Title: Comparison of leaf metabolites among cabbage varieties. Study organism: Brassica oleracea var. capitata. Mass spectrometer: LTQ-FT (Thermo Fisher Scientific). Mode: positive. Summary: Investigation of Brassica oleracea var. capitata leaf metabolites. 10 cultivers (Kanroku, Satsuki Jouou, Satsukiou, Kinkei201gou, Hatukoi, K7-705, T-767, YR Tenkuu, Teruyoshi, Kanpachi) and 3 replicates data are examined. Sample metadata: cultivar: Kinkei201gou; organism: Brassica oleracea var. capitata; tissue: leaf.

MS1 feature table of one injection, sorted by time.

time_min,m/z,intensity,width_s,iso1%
20.44,626.278,7.8e3,17,-
20.48,513.132,1.9e4,8,-
20.48,1101.735,9.0e3,40,-
20.48,772.283,8.3e3,8,-
20.48,195.088,7.9e3,33,-
20.51,251.083,4.8e4,11,-
20.51,251.080,2.8e4,9,-
20.54,455.108,2.2e4,9,-
20.54,382.029,2.0e4,26,-
20.54,249.206,1.8e4,50,-
20.63,654.260,5.4e4,9,-
20.63,266.232,5.1e4,168,-
20.63,1119.647,1.3e4,87,-
20.63,359.747,9.9e3,15,-
20.63,215.851,9.8e3,17,-
20.63,469.339,9.5e3,47,-
20.66,510.111,1.6e4,13,-
20.70,418.020,3.0e4,9,-
20.70,359.753,1.1e4,15,-
20.70,142.097,1.0e4,36,-
20.73,469.353,4.6e4,26,-
20.73,742.255,1.9e4,9,-
20.73,224.185,1.6e4,16,-
20.73,539.616,1.1e4,17,-
20.73,539.626,1.1e4,15,-
20.73,269.811,9.0e3,13,-
20.76,1140.653,1.4e4,13,-
20.84,224.185,1.5e4,7,-
20.88,469.353,5.2e4,28,-
20.88,382.029,1.8e4,11,-
20.88,493.117,1.3e4,118,-
20.88,198.185,1.3e4,52,-
20.88,1118.765,8.4e3,41,-
20.91,308.000,1.7e4,13,-
20.97,378.039,4.2e4,142,-
20.97,308.110,2.0e4,9,-
20.97,309.997,1.3e4,58,-
21.00,325.139,5.9e4,9,-
21.00,473.201,3.6e4,8,-
21.00,916.386,3.1e4,11,59
21.00,1124.597,7.7e3,11,-
21.00,540.938,7.6e3,15,-
21.07,810.955,8.2e3,120,-
21.10,1110.365,5.0e4,7,-
21.10,382.029,2.1e4,10,-
21.13,202.090,4.8e4,11,-
21.13,235.182,4.5e4,9,-
21.13,369.118,2.2e4,8,-
21.13,812.420,1.0e4,31,-
21.16,308.000,1.3e4,38,-
21.16,267.236,8.5e3,13,-
21.19,376.042,4.0e4,130,-
21.28,834.407,1.3e4,70,-
21.31,737.228,3.0e4,13,-
21.31,624.268,2.8e4,19,-
21.31,811.401,2.2e4,109,-
21.35,224.186,1.5e4,21,-
21.35,391.284,9.8e3,35,-
21.38,539.632,1.4e4,28,-
21.38,142.097,1.3e4,36,-
21.38,198.185,9.5e3,25,-
21.42,381.035,2.5e4,38,-
21.45,498.218,2.1e4,10,-
21.45,382.029,1.8e4,31,-
21.45,1121.729,1.4e4,63,-
21.51,236.184,5.0e4,14,-
21.51,470.357,2.4e4,94,-
21.54,142.097,1.3e4,18,-
21.58,467.159,2.9e4,8,-
21.58,249.206,1.5e4,13,-
21.58,224.185,1.5e4,19,-
21.61,446.291,1.7e4,15,-
21.64,212.118,2.5e4,11,-
21.64,811.376,2.1e4,255,-
21.68,215.851,1.3e4,19,-
21.68,199.029,9.3e3,31,-
21.73,308.000,1.2e4,11,-
21.76,269.812,1.4e4,58,-
21.79,266.232,4.8e4,69,-
21.79,381.035,3.1e4,39,-
21.79,249.206,2.0e4,13,-
21.83,308.000,1.5e4,18,-
21.83,359.745,1.3e4,87,-
21.83,1118.765,7.8e3,28,-
21.87,224.185,1.7e4,14,-
21.87,223.524,9.4e3,34,-
21.87,818.393,7.9e3,18,-
21.90,850.544,1.0e4,87,-
21.90,811.876,8.9e3,47,-
21.99,198.185,1.3e4,54,-
21.99,142.097,1.1e4,20,-
21.99,195.087,7.8e3,20,-
22.03,610.260,2.2e4,250,-
22.03,359.750,1.3e4,87,-
22.03,833.518,1.2e4,81,-
22.03,294.264,1.2e4,78,-
22.03,324.207,1.0e4,35,-
22.03,215.849,9.4e3,33,-
22.03,609.234,7.8e3,48,-
22.06,382.029,2.2e4,50,-
